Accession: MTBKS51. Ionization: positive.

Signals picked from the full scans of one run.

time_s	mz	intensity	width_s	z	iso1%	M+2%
326	610.198	7.7e1	4	-	-	-
332	111.986	3.7e1	10	-	-	-
333	158.004	1.2e2	272	-	-	-
341	156.975	3.6e1	12	-	-	-
341	202.130	5.0e1	3	-	-	-
342	169.981	3.5e1	7	-	-	-
343	575.165	9.4e1	5	-	-	-
343	141.961	1.0e2	16	-	-	-
343	592.165	8.7e1	5	1	35	-
343	207.158	4.1e1	5	-	-	-
343	111.982	3.8e1	9	-	-	-
344	207.067	7.5e1	6	-	-	-
344	646.080	4.5e1	5	-	-	-
345	102.015	5.2e1	58	-	-	-
345	351.103	4.9e1	5	-	-	-
345	841.293	4.8e1	4	-	-	-
345	747.308	3.9e1	6	-	-	-
346	370.116	6.9e1	5	-	-	-
347	128.953	8.7e1	62	-	-	-
351	111.986	3.5e1	7	-	-	-
352	102.017	5.0e1	6	-	-	-
352	575.162	4.0e1	7	-	-	-
353	453.071	7.9e1	4	-	-	-
353	454.076	5.7e1	6	-	-	-
353	414.156	1.3e2	5	1	26	-
353	434.070	1.1e2	5	-	-	-
353	531.034	9.7e1	5	-	-	-
353	524.118	6.0e1	5	-	-	-
353	420.145	5.2e1	4	-	-	-
353	573.036	3.8e1	3	-	-	-
353	979.163	3.5e1	4	-	-	-
354	478.114	8.0e1	5	-	-	-
354	502.072	7.6e1	5	-	-	-
354	955.212	6.5e1	4	-	-	-
354	766.122	5.6e1	4	-	-	-
354	899.216	4.2e1	6	1	50	-
354	170.102	3.9e1	6	-	-	-
354	878.254	3.5e1	3	-	-	-
354	202.127	1.5e2	6	-	-	-
354	516.061	5.9e1	7	-	-	-
354	891.247	3.7e1	6	-	-	-
354	449.068	3.5e1	4	-	-	-
355	252.109	1.3e2	7	-	-	-
355	535.038	4.2e1	4	-	-	-
356	533.040	8.1e1	3	-	-	-
356	474.150	3.4e1	4	-	-	-
359	154.990	5.6e1	36	-	-	-
360	159.965	3.8e1	10	-	-	-
360	143.041	3.6e1	10	-	-	-
364	154.989	4.8e1	4	-	-	-
365	111.985	4.0e1	23	-	-	-
369	576.173	3.9e1	3	-	-	-
371	575.163	1.2e2	6	-	-	-
373	576.164	3.3e1	10	-	-	-
374	102.016	5.3e1	24	-	-	-
375	154.991	6.0e1	23	-	-	-
376	575.167	8.0e1	7	-	-	-
380	186.958	1.0e2	94	-	-	-
381	182.979	4.8e1	9	-	-	-
381	525.188	4.9e1	4	-	-	-
385	146.066	6.7e1	4	-	-	-
387	102.013	5.1e1	3	-	-	-
390	111.985	4.9e1	14	-	-	-
396	102.014	5.6e1	49	-	-	-
400	647.262	3.7e1	5	-	-	-
403	154.991	5.8e1	12	-	-	-
403	111.984	4.7e1	29	-	-	-
403	159.967	3.6e1	17	-	-	-
405	169.979	3.3e1	4	-	-	-
409	171.996	3.6e1	25	-	-	-
409	154.992	5.1e1	4	-	-	-
417	143.040	3.4e1	5	-	-	-
421	154.990	6.6e1	30	-	-	-
426	143.041	3.5e1	16	-	-	-
426	141.962	9.2e1	44	-	-	-
427	156.969	3.3e1	6	-	-	-
429	163.039	3.9e1	5	-	-	-
439	226.183	7.8e1	4	-	-	-
439	111.985	5.0e1	39	-	-	-
441	159.968	4.1e1	38	-	-	-
442	102.015	4.6e1	15	-	-	-
444	171.995	3.6e1	24	-	-	-
446	182.979	4.1e1	5	-	-	-
448	226.181	3.3e1	3	-	-	-
449	264.233	3.6e1	5	-	-	-
450	128.953	9.9e1	267	-	-	-
451	102.018	5.1e1	5	-	-	-
456	102.014	4.6e1	20	-	-	-
456	169.980	3.9e1	29	-	-	-
464	154.991	6.1e1	45	-	-	-
465	171.993	3.3e1	11	-	-	-
467	171.997	3.5e1	14	-	-	-
469	186.958	1.2e2	93	-	-	-
469	159.967	4.3e1	17	-	-	-
470	141.961	8.0e1	21	-	-	-
470	184.985	3.5e1	6	-	-	-
473	169.981	3.6e1	29	-	-	-
474	182.978	5.1e1	3	-	-	-
476	102.017	4.9e1	7	-	-	-
477	111.986	4.2e1	14	-	-	-
478	139.987	3.3e1	17	-	-	-
478	518.097	3.7e1	6	-	-	-
479	482.217	5.9e1	6	-	-	-
479	186.960	1.2e2	15	-	-	-
481	159.968	3.8e1	24	1	18	-
483	182.985	4.3e1	4	-	-	-
483	102.015	4.8e1	14	-	-	-
485	169.979	3.3e1	12	-	-	-
493	228.197	9.2e1	20	1	24	-
493	130.969	1.3e2	305	-	-	-
494	182.979	4.5e1	7	-	-	-
495	184.988	3.3e1	5	-	-	-
500	154.993	5.3e1	3	-	-	-
502	130.010	8.4e1	248	-	-	-
503	169.981	3.4e1	10	-	-	-
503	223.068	3.5e1	6	-	-	-
504	159.969	3.5e1	5	-	-	-
507	102.014	4.4e1	12	-	-	-
507	139.990	4.1e1	14	-	-	-
509	111.985	4.7e1	48	-	-	-
510	154.994	4.9e1	5	-	-	-
514	141.961	8.3e1	29	-	-	-
514	186.959	1.2e2	56	-	-	-
514	141.962	8.2e1	28	-	-	-
515	182.983	4.5e1	8	-	-	-
516	159.970	3.5e1	9	-	-	-
517	171.997	3.3e1	7	-	-	-
518	154.992	5.6e1	11	-	-	-
521	156.973	3.3e1	4	-	-	-
526	169.980	4.5e1	17	-	-	-
528	154.990	5.1e1	3	-	-	-
531	154.991	5.3e1	3	-	-	-
532	102.015	4.4e1	28	-	-	-
537	466.218	1.1e2	9	1	33	7
537	425.134	6.6e1	6	-	-	-
537	488.254	4.7e1	7	-	-	-
537	121.067	1.5e2	10	1	9	-
537	267.125	1.4e2	3	-	-	-
537	487.094	6.0e1	9	-	-	-
537	154.991	5.9e1	9	-	-	-
538	432.233	1.2e2	19	-	-	-
538	486.090	9.9e1	10	-	-	-
538	409.157	9.7e1	7	-	-	-
538	281.101	8.4e1	7	-	-	-
538	147.066	3.3e1	11	-	-	-
538	366.040	3.3e1	10	1	24	-
538	466.212	1.1e2	6	-	-	-
539	369.168	5.6e1	7	-	-	-
539	489.233	3.6e1	5	-	-	-
539	455.210	3.3e1	16	-	-	-
539	433.236	4.1e1	5	-	-	-
539	139.987	3.3e1	4	-	-	-
540	102.018	3.6e1	5	-	-	-
540	171.996	3.4e1	19	-	-	-
542	182.974	4.3e1	3	-	-	-
542	288.292	4.2e1	5	-	-	-
543	267.124	8.3e1	4	-	-	-
543	154.987	6.5e1	8	-	-	-
544	141.964	7.7e1	5	-	-	-
546	111.985	4.9e1	9	-	-	-
546	425.134	4.3e1	20	-	-	-
548	409.155	5.1e1	8	1	44	-
548	419.220	7.4e1	11	-	-	-
549	141.962	8.1e1	21	-	-	-
549	281.105	3.5e1	4	-	-	-
550	267.125	7.3e1	4	-	-	-
550	184.981	3.3e1	3	-	-	-
553	389.182	4.7e1	11	-	-	-
557	267.125	5.5e1	9	-	-	-
557	288.290	7.7e1	9	1	24	-
557	154.990	6.4e1	17	-	-	-
558	474.238	7.4e1	6	-	-	-
558	409.157	5.4e1	8	-	-	-
558	169.983	3.3e1	10	-	-	-
559	130.010	8.2e1	70	-	-	-
559	182.981	5.0e1	9	-	-	-
559	159.964	3.6e1	3	-	-	-
560	242.286	7.7e1	18	-	-	-
560	474.243	7.3e1	4	1	36	-
561	419.225	6.3e1	4	-	-	-
562	184.989	3.2e1	4	-	-	-
566	158.005	1.0e2	48	-	-	-
568	102.015	4.5e1	31	-	-	-
569	111.987	4.1e1	10	-	-	-
573	149.956	3.5e1	31	-	-	-
574	288.289	6.4e1	12	-	-	-
574	184.986	3.8e1	25	-	-	-
574	111.984	3.4e1	13	-	-	-
575	186.959	1.1e2	31	-	-	-
575	154.990	4.8e1	12	-	-	-
576	182.985	3.8e1	3	-	-	-
577	186.958	1.2e2	2	-	-	-
577	156.973	3.3e1	6	-	-	-
578	154.992	4.9e1	22	-	-	-
579	242.283	5.8e1	13	-	-	-
579	139.990	4.3e1	47	-	-	-
579	159.968	3.4e1	17	-	-	-
580	115.967	3.6e1	42	-	-	-
582	182.982	3.4e1	3	-	-	-
583	288.289	5.0e1	3	-	-	-
588	186.959	1.2e2	42	-	-	-
589	387.190	4.1e1	15	-	-	-
592	102.014	3.3e1	18	-	-	-
593	111.986	3.4e1	14	-	-	-
596	332.278	4.3e1	4	-	-	-
597	297.245	4.2e1	5	-	-	-
598	182.985	3.4e1	5	-	-	-
601	154.988	5.0e1	8	-	-	-
602	149.956	3.7e1	13	-	-	-
603	337.234	8.7e1	32	-	-	-
603	297.241	8.5e1	21	-	-	-
603	209.192	4.2e1	12	-	-	-
603	191.181	1.2e2	13	1	21	-
604	341.266	3.3e1	4	-	-	-
606	135.119	1.2e2	31	-	-	-
606	347.299	4.2e1	25	-	-	-
606	332.275	4.7e1	4	-	-	-
609	154.990	5.4e1	7	-	-	-
609	376.302	1.3e2	29	-	-	-
610	159.969	3.7e1	13	-	-	-
610	341.266	7.0e1	9	1	29	-
610	184.987	3.7e1	15	-	-	-
611	209.190	4.3e1	9	-	-	-
612	381.258	9.9e1	17	-	-	-
613	151.100	6.9e1	4	-	-	-
614	191.181	1.0e2	19	-	-	-
615	158.005	9.3e1	14	-	-	-
615	420.328	3.9e1	9	-	-	-
615	151.098	4.9e1	21	-	-	-
615	111.986	3.8e1	17	-	-	-
616	139.990	4.8e1	21	-	-	-
618	341.269	5.4e1	7	-	-	-
619	391.321	4.5e1	13	-	-	-
619	111.984	4.2e1	6	-	-	-
622	130.010	7.1e1	99	-	-	-
622	354.283	5.4e1	12	-	-	-
624	390.316	1.5e2	2	-	-	-
624	149.955	3.7e1	19	-	-	-
625	186.960	1.0e2	13	-	-	-
625	332.279	3.3e1	8	-	-	-
626	341.263	4.0e1	11	-	-	-
627	391.314	4.3e1	9	-	-	-
629	297.247	3.7e1	4	-	-	-
630	390.317	1.4e2	7	-	-	-
630	154.990	5.9e1	28	-	-	-
631	381.260	7.1e1	3	-	-	-
631	151.098	3.7e1	10	-	-	-
631	341.268	4.0e1	4	-	-	-
632	186.962	9.6e1	3	-	-	-
633	390.319	1.3e2	8	-	-	-
633	381.256	6.5e1	5	-	-	-
633	149.958	3.9e1	5	-	-	-
635	158.005	9.9e1	84	-	-	-
635	391.320	3.4e1	6	-	-	-
636	186.959	8.6e1	4	-	-	-
636	354.278	3.8e1	5	-	-	-
637	102.014	3.7e1	9	-	-	-
637	111.985	3.8e1	13	-	-	-
638	139.991	4.5e1	22	-	-	-
638	184.986	4.4e1	41	-	-	-
640	141.963	7.8e1	26	-	-	-
640	354.280	3.5e1	4	-	-	-
642	186.962	8.9e1	9	-	-	-
644	186.959	9.2e1	27	-	-	-
644	354.288	3.7e1	4	-	-	-
646	182.977	5.1e1	6	-	-	-
646	354.281	4.0e1	5	-	-	-
649	141.961	6.1e1	2	-	-	-
650	149.954	3.6e1	25	-	-	-
653	102.016	3.7e1	11	-	-	-
655	115.967	3.5e1	23	-	-	-
663	184.988	4.8e1	6	-	-	-
666	139.990	4.9e1	16	-	-	-
672	128.953	5.5e1	63	-	-	-
677	101.072	3.7e1	51	-	-	-
678	141.962	8.0e1	34	-	-	-
679	184.985	5.7e1	16	-	-	-
683	186.959	8.8e1	16	-	-	-
685	139.989	5.2e1	18	-	-	-
687	101.073	3.6e1	8	-	-	-
692	335.273	3.8e1	8	-	-	-
695	141.961	7.1e1	15	-	-	-
695	154.992	4.1e1	19	-	-	-
699	184.987	6.6e1	30	-	-	-
700	101.073	3.9e1	6	-	-	-
702	186.963	7.6e1	8	-	-	-
702	182.973	4.7e1	9	-	-	-
708	542.414	3.5e1	5	-	-	-
708	616.454	4.1e1	7	1	45	-
708	454.367	3.3e1	7	-	-	-
710	139.991	6.5e1	5	-	-	-
711	396.323	4.8e1	5	-	-	-
711	112.518	3.4e1	14	-	-	-
712	498.387	5.7e1	7	1	41	-
714	379.302	5.2e1	8	-	-	-
714	115.966	4.2e1	89	-	-	-
715	130.010	5.9e1	40	-	-	-
715	498.396	5.2e1	3	-	-	-
717	141.961	6.8e1	21	-	-	-
717	366.314	5.1e1	12	-	-	-
718	335.276	7.4e1	12	-	-	-
718	410.344	6.6e1	13	-	-	-
718	396.328	6.7e1	12	-	-	-
719	158.004	8.6e1	45	-	-	-
719	128.954	4.3e1	32	-	-	-
721	186.966	7.7e1	9	-	-	-
722	498.386	4.7e1	4	-	-	-
724	410.341	7.5e1	12	-	-	-
724	401.284	4.4e1	11	-	-	-
725	586.439	3.6e1	9	-	-	-
726	660.470	3.6e1	16	-	-	-
726	349.295	3.3e1	11	-	-	-
726	542.414	4.9e1	6	-	-	-
727	573.431	3.7e1	10	-	-	-
729	616.453	4.9e1	12	-	-	-
729	154.986	4.2e1	5	-	-	-
729	410.337	8.0e1	5	-	-	-
729	186.963	7.1e1	6	-	-	-
729	143.960	3.7e1	8	-	-	-
730	572.425	1.1e2	32	-	-	-
730	485.378	5.2e1	30	-	-	-
731	528.400	1.4e2	33	-	-	-
731	440.351	1.4e2	30	-	-	-
731	396.328	8.2e1	11	-	-	-
731	423.326	5.3e1	27	-	-	-
731	140.999	4.1e1	17	-	-	-
731	130.968	3.4e1	21	-	-	-
732	454.365	8.2e1	36	-	-	-
732	467.350	3.8e1	5	-	-	-
732	410.343	7.9e1	11	-	-	-
732	542.412	4.4e1	13	-	-	-
733	143.963	3.6e1	29	-	-	-
733	184.987	8.0e1	10	-	-	-
733	498.395	6.8e1	16	-	-	-
733	586.439	3.4e1	4	-	-	-
734	186.967	7.4e1	4	-	-	-
734	441.357	4.4e1	11	-	-	-
734	424.353	3.2e1	8	-	-	-
734	335.276	7.7e1	21	-	-	-
735	379.299	6.3e1	24	-	-	-
735	401.283	4.2e1	5	-	-	-
735	380.315	3.9e1	4	-	-	-
735	445.310	3.6e1	14	-	-	-
736	423.329	4.2e1	6	-	-	-
737	113.966	5.7e1	21	-	-	-
737	366.318	6.3e1	20	-	-	-
738	440.354	9.4e1	3	-	-	-
739	149.956	4.1e1	50	-	-	-
741	440.349	7.8e1	16	-	-	-
742	380.325	3.7e1	6	-	-	-
743	335.283	4.1e1	6	-	-	-
744	141.960	5.5e1	13	-	-	-
744	279.158	3.8e1	6	-	-	-
746	556.440	4.0e1	8	-	-	-
746	141.985	3.8e1	11	-	-	-
746	454.370	5.1e1	6	-	-	-
747	600.460	3.3e1	7	-	-	-
748	410.344	4.9e1	13	-	-	-
749	572.432	3.4e1	4	-	-	-
750	512.414	4.2e1	4	-	-	-
750	396.335	4.1e1	3	-	-	-
752	182.969	6.6e1	4	-	-	-
752	600.458	3.5e1	5	-	-	-
752	140.996	3.3e1	5	-	-	-
753	279.157	5.4e1	10	-	-	-
753	130.009	4.7e1	25	-	-	-
753	498.390	4.0e1	5	-	-	-
753	101.071	5.6e1	57	-	-	-
753	335.270	3.4e1	4	-	-	-
755	572.428	3.7e1	6	-	-	-
755	512.402	5.3e1	17	-	-	-
756	141.962	5.9e1	9	-	-	-
756	396.331	4.2e1	5	-	-	-
756	410.340	4.0e1	8	-	-	-
756	184.987	7.3e1	19	-	-	-
757	182.967	5.8e1	5	-	-	-
757	468.378	3.9e1	15	-	-	-
759	528.402	5.3e1	12	1	46	-
759	454.370	4.3e1	7	-	-	-
759	140.998	3.8e1	10	-	-	-
759	512.407	5.8e1	20	-	-	-
760	556.434	5.9e1	8	-	-	-
762	223.990	4.5e1	11	-	-	-
762	205.088	4.2e1	23	-	-	-
762	335.276	3.7e1	18	-	-	-
762	366.316	3.4e1	6	-	-	-
763	279.158	4.2e1	5	-	-	-
763	572.423	3.3e1	7	-	-	-
763	512.401	5.9e1	4	1	35	-
763	115.964	3.4e1	3	-	-	-
763	154.968	3.4e1	5	-	-	-
764	149.025	1.3e2	27	-	-	-
764	468.382	6.2e1	12	1	34	-
766	113.966	5.5e1	48	-	-	-
766	572.438	3.6e1	5	-	-	-
769	556.425	5.1e1	11	-	-	-
770	528.398	5.4e1	3	-	-	-
770	424.356	4.2e1	7	-	-	-
770	366.317	3.4e1	7	1	26	-
771	498.393	3.3e1	9	-	-	-
